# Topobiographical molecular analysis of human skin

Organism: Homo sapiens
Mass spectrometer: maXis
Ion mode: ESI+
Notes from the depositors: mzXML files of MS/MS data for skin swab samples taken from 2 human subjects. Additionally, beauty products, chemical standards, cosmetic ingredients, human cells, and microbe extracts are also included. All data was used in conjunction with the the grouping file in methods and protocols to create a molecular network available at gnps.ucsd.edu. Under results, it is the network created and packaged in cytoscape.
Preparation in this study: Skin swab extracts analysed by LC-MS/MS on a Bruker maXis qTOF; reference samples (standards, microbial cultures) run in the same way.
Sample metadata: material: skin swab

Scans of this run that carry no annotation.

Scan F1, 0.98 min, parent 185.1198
146.0590/100%
115.0542/44%
144.0810/32%
117.0556/27%
143.0733/23%
142.0659/20%
116.0583/15%
118.0644/15%
153.0371/10%
89.0437/10%
112.0160/9%
170.0586/9%
91.0530/9%
140.0481/9%
141.9622/8%
163.9510/8%
125.0561/8%
145.9287/8%

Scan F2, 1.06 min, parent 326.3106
285.2771/100%
267.2674/30%
286.2812/26%
303.2895/17%
187.1700/10%
95.0837/10%
103.0731/8%
249.2576/7%
287.2851/7%
268.2685/6%
96.0912/6%
110.0717/6%
199.0908/6%
89.0643/6%
183.2145/6%
121.0367/5%
137.1330/5%
139.1136/5%

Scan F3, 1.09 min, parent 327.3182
285.2780/100%
286.2810/38%
267.2665/14%
303.2853/13%
153.1280/9%
199.1048/9%
141.1282/9%
268.2305/9%
181.1602/8%
227.1029/8%
223.2038/8%
298.7073/8%
109.1003/7%
183.2198/7%
308.0989/7%
95.0855/7%
187.1700/7%
211.0999/7%

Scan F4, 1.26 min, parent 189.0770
146.0588/100%
115.0540/37%
118.0629/27%
144.0788/27%
117.0562/21%
142.0647/20%
170.0594/19%
143.0712/18%
147.0616/12%
116.0596/9%
160.0757/7%
91.0539/5%
145.0829/5%
167.9756/5%
127.0549/4%
102.0471/3%
154.0743/3%
103.0436/3%

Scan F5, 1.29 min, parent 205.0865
188.0698/100%
146.0587/19%
118.0635/14%
189.0736/8%
144.0789/8%
132.0798/5%
142.0630/4%
143.0721/4%
170.0568/4%
130.0644/3%
159.0903/3%
147.0620/2%
119.0669/2%

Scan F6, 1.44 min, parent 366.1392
366.1393/100%
258.1169/22%
155.8863/20%
120.0765/19%
183.0960/19%
253.9020/19%
217.0981/18%
249.1252/18%
270.1034/18%
307.8728/18%
347.0121/18%
349.1412/18%

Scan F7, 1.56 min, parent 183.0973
183.0985/100%
97.9674/17%
165.0876/14%
181.0800/10%
159.9686/9%
156.0709/7%
127.0079/6%
138.0652/6%
162.0093/6%
113.9591/5%
141.9583/5%
171.9012/5%
121.0653/5%
154.9517/5%

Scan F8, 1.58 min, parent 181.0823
181.0801/100%
97.9683/72%
141.9549/35%
165.0874/35%
159.9708/26%
171.0810/24%
113.9597/23%
108.0702/21%
117.9335/19%
174.9751/19%
140.0463/18%
149.0423/18%
107.0722/17%
123.0818/17%
135.0750/17%
165.0526/17%

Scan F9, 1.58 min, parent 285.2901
187.1637/100%
153.1239/58%
192.1808/58%
201.1827/58%
202.1831/58%
215.1942/58%
243.2274/58%
103.0750/56%
121.1025/56%
177.1552/56%
273.1241/44%
163.1463/42%
195.0968/42%
240.1970/41%
109.1028/38%
167.0638/38%
117.0885/36%
118.0955/36%

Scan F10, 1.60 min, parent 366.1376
366.1356/100%
105.0635/34%
162.0776/30%
245.1430/30%
207.0975/28%
253.0944/28%
302.9386/28%
354.6642/28%
181.0853/24%
243.0922/24%

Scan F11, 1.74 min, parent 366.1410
366.1357/100%
181.0779/26%
289.1772/14%
302.1500/14%
306.3113/14%
136.0703/13%
307.1435/13%
320.1531/13%
209.0765/10%

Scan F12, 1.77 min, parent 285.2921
173.1511/100%
117.0879/97%
103.0752/82%
107.0866/74%
265.2449/69%
153.1244/66%
111.0801/64%
123.1177/62%
135.1125/62%
145.1208/62%
121.1000/61%
247.2425/61%
181.1561/56%
215.1971/54%
139.1119/51%
143.1083/51%
159.1338/46%
193.9294/46%

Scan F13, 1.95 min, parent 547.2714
547.2676/100%
337.1109/12%
538.7674/10%
155.1002/9%
261.1054/9%
475.1042/9%
544.1570/9%
386.9812/9%
176.0998/8%
297.1428/8%
347.9753/8%
408.2084/8%
542.4933/8%
127.0841/8%
198.0767/8%
274.1041/8%
365.1279/8%
391.1970/8%

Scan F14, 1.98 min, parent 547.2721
547.2693/100%
156.0759/22%
526.9822/16%
337.1020/15%
251.0997/12%
365.1340/12%
224.1051/11%
225.1152/11%
235.9730/11%
211.1113/10%
500.5495/10%
115.0859/10%
183.1125/10%
198.0881/10%
276.1820/10%
216.1324/9%
390.2030/9%
401.2372/9%

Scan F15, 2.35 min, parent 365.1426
363.1642/100%
326.7291/37%
187.1268/34%
106.0400/33%
116.0370/33%
189.0217/33%
161.0518/31%
207.1693/30%
282.9701/30%
347.8792/30%
191.0279/28%
363.2149/28%

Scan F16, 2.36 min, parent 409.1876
409.1826/100%
391.1893/12%
122.0737/9%
289.1741/9%
120.0851/8%
167.0741/8%
205.0997/8%
300.1802/8%
386.2190/8%
290.1317/7%
397.7481/7%
195.1136/7%
331.2221/7%
399.1053/7%
116.0990/7%
217.1184/7%
219.1033/7%
354.2228/7%

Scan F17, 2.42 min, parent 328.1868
285.2764/100%
303.2823/29%
286.2783/22%
217.1597/11%
284.0649/11%
119.0873/9%
173.1413/9%
280.1180/9%
182.0756/9%
202.0759/9%
282.1348/9%
159.1300/8%
162.0627/8%
187.1622/8%
209.1285/8%
232.1709/8%
325.1673/8%
183.1106/8%

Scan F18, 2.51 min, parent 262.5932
251.0855/100%
247.1280/33%
105.0697/32%
133.1021/30%
193.0842/30%
162.1031/24%
244.2133/24%
119.0156/23%
131.0839/23%
233.0713/23%
113.0601/22%
98.9726/21%
135.0797/21%
159.1163/21%
168.0933/21%
200.1163/21%
237.0737/21%
226.1604/20%

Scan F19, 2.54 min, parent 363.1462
164.0776/100%
159.0891/75%
345.1809/62%
360.6616/54%
203.0831/52%
140.0557/48%
163.0725/48%
191.0717/48%
240.0399/48%
256.0860/48%
257.0892/48%
311.1849/48%
151.0710/46%
165.0526/46%
184.0930/46%
347.1081/46%
129.0708/44%
189.0845/44%

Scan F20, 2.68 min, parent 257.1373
257.1336/100%
255.1206/14%
223.1297/13%
121.0980/11%
219.1885/9%
199.0893/8%
173.1501/8%
219.0957/7%
167.0869/7%
131.1048/6%
201.0415/6%
99.0388/6%
177.1752/6%
178.9235/6%
194.0546/6%
105.0309/5%
149.0883/5%
159.1322/5%

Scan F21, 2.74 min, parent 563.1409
543.3020/100%
563.1362/62%
561.3278/60%
544.2974/48%
349.1823/38%
560.3283/35%
243.0618/28%
502.8201/28%
218.0597/27%
254.0950/26%
99.0408/25%
107.9649/25%
351.1982/25%
481.9016/25%
129.0663/24%
145.0786/24%
161.0592/24%
178.1133/24%

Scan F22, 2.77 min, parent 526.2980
526.2911/100%
267.1427/41%
283.1521/38%
411.6502/22%
128.9580/21%
391.1185/21%
208.0085/20%
181.0473/19%
281.1396/19%
136.0798/18%
169.0949/18%
239.0584/18%
480.1185/18%
114.1005/17%
207.0919/17%
219.1039/17%
307.0847/17%
444.1090/17%

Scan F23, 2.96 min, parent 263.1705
182.1049/100%
227.1640/40%
227.1308/33%
243.1188/22%
245.1389/21%
217.0482/19%
235.0609/18%
261.1860/17%
135.0451/15%
216.0400/13%
128.0622/11%
173.1301/11%
116.9662/11%
129.9715/10%
184.0997/10%
186.1137/9%
113.0242/9%
123.0841/9%

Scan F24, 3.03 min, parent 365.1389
365.1345/100%
236.1334/18%
185.0815/13%
183.1419/11%
283.0634/11%
195.1051/10%
129.0437/10%
148.0490/10%
185.1143/10%
238.0970/10%
253.1482/9%
209.1483/8%
216.1292/8%
217.0519/8%
235.0633/8%
180.0742/8%
201.0791/8%
233.0711/8%

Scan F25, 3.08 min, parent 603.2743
415.1624/100%
227.0566/44%
245.0684/30%
263.0787/28%
209.0468/25%
416.1662/15%
417.1681/9%
228.0580/8%
191.0369/7%
281.0879/6%
210.0474/6%
229.0574/5%
246.0720/5%
365.1399/5%
153.0168/5%
264.0835/5%
419.1370/4%
249.0610/4%

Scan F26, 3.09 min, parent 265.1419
265.1379/100%
209.1152/17%
249.1508/12%
227.0640/11%
155.1100/9%
111.1151/7%
247.1142/7%
146.0813/7%
229.0306/7%
127.0571/7%
219.1031/7%
223.1296/7%
263.1363/7%
95.0817/6%
116.0539/6%
156.1070/6%
229.1572/6%
101.0592/6%

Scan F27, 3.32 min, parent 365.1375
365.1352/100%
309.1663/20%
363.1774/15%
251.1204/15%
167.0688/10%
123.1148/9%
195.0974/8%
207.1404/8%
267.1616/8%
282.1676/8%
109.0977/7%
124.0364/7%
205.0762/7%
277.1207/7%
123.0817/7%
321.2569/7%
176.0628/7%
216.0853/7%

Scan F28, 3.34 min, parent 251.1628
251.1599/100%
249.1441/15%
141.0881/11%
187.1075/10%
207.0403/7%
179.0485/7%
179.1815/7%
205.0797/7%
229.0638/7%
125.0215/6%
229.0878/6%
104.0369/6%
223.1268/6%
99.0586/6%
109.1040/6%
150.0390/6%
218.9325/6%
222.9100/6%

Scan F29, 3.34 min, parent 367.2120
365.1355/100%
251.1232/36%
365.1876/27%
309.1685/25%
272.1129/18%
293.1306/18%
185.1110/16%
156.0748/14%
332.2068/14%
335.1412/13%
167.0718/13%
347.2042/12%
189.1227/11%
145.1193/11%
155.1076/11%
265.1398/11%
320.2422/11%
349.2013/11%

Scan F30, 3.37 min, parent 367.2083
365.1343/100%
367.2045/84%
251.1247/43%
365.1911/23%
309.1647/17%
137.0648/7%
301.1004/7%
149.0567/6%
183.0919/6%
185.0734/6%
147.0850/6%
173.0996/6%
199.0994/6%
220.1373/6%
305.1677/6%
365.0735/6%
203.0206/6%
209.0189/6%

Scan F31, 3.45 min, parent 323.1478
323.1449/100%
321.1597/12%
285.2740/11%
303.0769/8%
207.0974/8%
303.1719/8%
312.1463/8%
171.1641/7%
117.0541/7%
265.1072/7%
227.1029/7%
101.0932/6%
146.9933/6%
153.0493/6%
161.1322/6%
321.2817/6%
222.9870/6%
307.1142/6%

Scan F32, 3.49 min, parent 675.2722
151.0379/100%
313.0887/57%
295.0776/25%
181.0474/14%
182.0524/14%
169.0475/13%
365.1286/13%
137.0589/10%
343.0995/10%
337.0995/9%
315.0971/9%
314.0942/9%
421.1606/9%
327.1553/8%
152.0443/7%
350.2001/7%
469.2198/7%
151.0703/7%

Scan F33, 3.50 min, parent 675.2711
151.0376/100%
313.0902/68%
327.1552/20%
137.0571/16%
152.0422/14%
169.0485/14%
314.0934/12%
163.0731/11%
351.2075/11%
343.0977/10%
569.2136/10%
181.0474/8%
606.5048/8%
325.0858/7%
233.0891/7%
349.1924/7%
365.1305/7%
416.7316/7%

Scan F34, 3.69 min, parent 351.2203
349.1947/100%
349.1554/82%
317.2214/34%
183.1041/29%
266.1052/29%
297.1836/29%
332.2174/29%
109.1039/28%
233.1529/28%
313.3018/28%
151.0903/25%
172.0209/25%
217.1591/25%
259.1565/25%
261.1823/25%
336.2264/25%

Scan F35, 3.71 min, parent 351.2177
351.2144/100%
349.1671/12%
349.2010/10%
163.1119/8%
267.1571/7%
275.1418/7%
139.0790/7%
224.1137/7%
147.9543/6%
191.0661/6%
333.2053/6%
125.0593/6%
143.0859/6%
257.0635/6%
283.1704/6%
193.0692/6%
282.0975/6%
331.0300/6%

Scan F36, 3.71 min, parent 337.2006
337.1979/100%
317.2062/52%
335.1796/47%
319.1685/42%
258.0717/40%
128.0585/37%
143.1073/37%
267.2319/37%
306.1165/37%
315.0228/37%
147.1212/36%
265.1688/36%
295.1684/36%
195.1003/34%
229.0727/34%
235.1274/34%
95.0475/32%
137.0578/32%

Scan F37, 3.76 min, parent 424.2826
424.2792/100%
110.0707/19%
155.1075/11%
221.0793/10%
125.0971/10%
222.0504/10%
93.0454/9%
147.0778/9%
165.1342/9%
116.0582/9%
271.2150/9%
367.1962/9%
406.1781/8%
271.0611/8%
391.2596/8%
401.9618/8%
185.1383/7%
297.0398/7%

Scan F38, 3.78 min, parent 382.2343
382.2346/100%
364.2465/14%
379.2060/11%
336.2249/11%
365.2452/8%
240.0058/7%
251.1938/7%
315.1957/7%
329.1336/7%
173.1205/6%
251.0867/6%
305.1884/6%
360.1366/6%
169.1154/6%
205.0824/6%
338.2257/6%
348.1605/6%
149.0567/6%

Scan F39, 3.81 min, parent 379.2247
379.2190/100%
139.0468/19%
377.1936/15%
109.1020/12%
364.2469/12%
338.1690/9%
226.1184/9%
227.1271/8%
183.1366/7%
356.9857/7%
77.0379/7%
173.0892/7%
121.0609/7%
151.0960/7%
167.1049/7%
202.0389/7%
290.2128/7%
329.1735/7%

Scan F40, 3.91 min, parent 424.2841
424.2792/100%
110.0718/18%
421.2592/12%
167.0714/9%
289.3395/9%
378.2736/8%
129.0866/8%
257.1974/8%
108.0805/8%
261.1068/8%
126.9787/7%
131.0479/7%
143.1025/7%
193.0858/7%
233.1105/7%
122.0604/7%
163.0358/7%
380.2444/7%

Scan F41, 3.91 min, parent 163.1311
105.0323/100%
137.0555/12%
127.0885/8%
122.0472/7%
154.0792/7%
106.0356/7%
103.0557/6%
107.0680/6%
119.9739/6%
139.9827/5%

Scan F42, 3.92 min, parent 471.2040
309.1482/100%
310.1517/18%
179.0786/12%
261.1106/11%
233.0719/9%
91.0529/9%
235.0571/8%
137.0599/8%
469.2504/7%
277.1140/7%
217.1152/6%
276.1187/6%
358.1659/6%
447.2225/6%
209.1516/6%
225.0671/6%
131.0523/6%
162.0709/6%

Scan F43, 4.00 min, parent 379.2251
139.0490/100%
258.0956/63%
121.0378/58%
323.0862/54%
260.1102/38%
127.1131/37%
233.1590/35%
140.9841/32%
364.2488/32%
225.0343/31%
335.0063/31%
95.0611/30%
261.1151/30%
219.1030/28%
273.1698/28%
276.0031/28%
358.0794/28%
361.2064/28%

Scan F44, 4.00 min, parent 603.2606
365.1345/100%
366.1364/21%
117.0649/17%
295.0829/12%
147.1163/10%
457.0600/10%
590.8558/10%
193.1051/9%
103.0536/9%
107.0433/9%
115.0537/9%
192.0952/9%
217.1544/9%
363.2484/9%
137.0624/8%
261.1086/8%
436.6859/8%
165.0984/8%

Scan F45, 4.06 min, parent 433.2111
433.2056/100%
155.0685/15%
389.1774/14%
111.0428/11%
217.1098/8%
113.0600/6%
431.2373/6%
99.0444/5%
107.0845/5%
173.0791/5%
101.0584/4%
156.0804/4%
199.1020/4%
377.1915/4%
378.2618/4%
345.1587/4%
91.0491/4%
238.0754/3%

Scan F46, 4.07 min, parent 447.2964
433.2017/100%
227.1265/16%
105.0635/15%
147.0794/14%
127.0728/13%
434.2083/13%
209.1177/13%
389.1703/13%
444.2342/13%
411.2707/12%
133.0931/11%
392.2079/11%
445.2463/10%
195.0983/10%
261.0153/10%
207.0974/9%
444.3264/9%
111.0430/9%

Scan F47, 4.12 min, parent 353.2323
353.2273/100%
351.2107/27%
319.1829/12%
163.1348/9%
243.1300/8%
308.2422/8%
141.0928/8%
171.0992/8%
205.0768/7%
235.1488/7%
266.1378/7%
337.2066/7%
127.0728/7%
177.0826/7%
178.1425/7%
248.9366/7%
275.2046/7%
278.1047/7%

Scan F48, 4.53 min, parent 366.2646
366.2617/100%
348.2511/58%
196.0559/28%
349.2550/26%
191.1073/23%
278.2571/23%
115.0473/22%
132.0809/22%
137.1299/22%
211.0906/22%
225.1418/22%
261.1213/22%
282.9898/22%
124.0741/21%
143.0906/21%
147.0464/21%
149.1320/21%
277.1439/21%

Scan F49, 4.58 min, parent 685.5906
240.2305/100%
343.2922/62%
241.2365/25%
344.2960/20%
353.2145/10%
133.0860/9%
168.1078/9%
365.2754/9%
283.1549/8%
210.1156/6%
373.2675/6%
582.6743/6%
146.0983/6%
177.1171/6%
102.0692/6%
318.7782/6%
339.2465/6%
380.2292/6%

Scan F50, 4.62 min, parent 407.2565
407.2513/100%
139.0486/13%
121.0374/5%
363.2334/3%
405.2672/2%
405.2258/2%
405.1539/2%
405.2566/2%
125.0926/2%
194.1537/2%
189.1336/2%
251.2014/2%
252.0896/2%
252.1980/2%
272.1785/2%
318.2245/2%
351.1781/2%
127.1087/2%

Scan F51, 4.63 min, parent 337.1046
337.1021/100%
277.0844/10%
139.0785/8%
183.0612/8%
318.1323/8%
203.0914/8%
335.1834/7%
187.1156/7%
321.2249/7%
133.0997/6%
279.0603/6%
107.0475/6%
191.1266/6%
215.1011/6%
263.0074/6%
265.0912/6%
320.0536/6%

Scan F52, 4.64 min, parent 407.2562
407.2539/100%
405.1457/35%
404.1402/25%
139.0496/16%
261.0604/11%
405.2477/10%
405.2368/8%
375.0865/8%
95.0856/7%
174.0610/7%
369.0999/7%
141.0952/6%
165.0526/6%
212.9145/6%
289.0759/6%
351.1870/6%
109.0272/6%
125.0927/6%

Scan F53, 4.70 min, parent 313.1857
149.0568/100%
150.0732/45%
105.0354/37%
91.0549/35%
168.1346/34%
275.1652/34%
119.0178/32%
183.1690/32%
294.0904/32%
295.2303/32%
115.0539/31%
172.0290/31%
235.1277/31%
267.2322/31%
275.1322/31%
151.1072/29%
155.1028/29%
278.2475/29%

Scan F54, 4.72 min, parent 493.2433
493.2404/100%
491.3105/9%
251.1280/9%
194.0736/8%
308.6929/8%
240.1663/7%
263.1464/7%
309.1647/7%
395.0723/7%
459.2860/7%
224.1081/7%
366.7130/7%
393.0949/7%
474.1516/7%
491.2079/7%
139.0740/6%
231.1268/6%
474.1957/6%

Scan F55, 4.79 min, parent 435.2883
435.2839/100%
139.0485/16%
121.0393/15%
417.2759/11%
433.1464/10%
433.2559/9%
292.1363/7%
121.0608/7%
222.0352/6%
360.0812/6%
219.0973/6%
149.0956/6%
165.0857/5%
186.1460/5%
349.1667/5%
375.2173/5%
393.1773/5%
433.2017/5%

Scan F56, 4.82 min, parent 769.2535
335.2179/100%
337.1030/86%
455.1286/54%
338.1064/39%
456.1364/20%
336.2190/15%
335.1801/14%
425.0835/13%
341.2083/9%
549.3499/7%
337.2166/7%
668.6213/7%
135.0843/6%
374.2400/6%
433.1396/6%
312.0343/6%
339.2147/6%
522.0324/6%

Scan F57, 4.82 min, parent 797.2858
365.1359/100%
455.1289/37%
366.1375/28%
425.0789/13%
456.1316/10%
367.2019/9%
367.1422/8%
133.0998/8%
273.7455/7%
397.0826/7%
436.9191/7%
551.8271/7%
797.2805/7%
151.0734/6%
213.0828/6%
221.1504/6%
702.8923/6%
763.9203/6%

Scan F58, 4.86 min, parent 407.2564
407.2512/100%
389.2422/34%
121.0372/15%
390.2566/10%
167.1048/9%
173.1389/9%
391.2525/8%
101.0593/8%
143.1144/8%
185.1302/8%
305.2059/8%
109.0563/7%
217.1359/7%
239.1258/7%
254.0886/7%
261.1857/7%
307.1589/7%
335.7202/7%

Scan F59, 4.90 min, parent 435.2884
435.2831/100%
433.1501/19%
139.0497/10%
317.0630/9%
433.2514/9%
289.0622/9%
271.2117/8%
161.0919/8%
121.0436/7%
205.1194/7%
139.1066/6%
216.0502/6%
316.0894/6%
342.0664/6%
95.0591/6%
178.0522/6%
123.0795/6%
291.1448/6%

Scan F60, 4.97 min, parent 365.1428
348.2526/100%
349.2576/56%
162.9571/33%
115.0559/31%
107.0825/27%
138.1236/27%
195.0662/27%
289.6813/27%
141.0928/25%
163.0688/24%
273.1898/24%
98.9657/22%
108.0826/22%
133.0882/22%
140.0651/22%
168.0932/22%
201.1299/22%
323.2200/22%
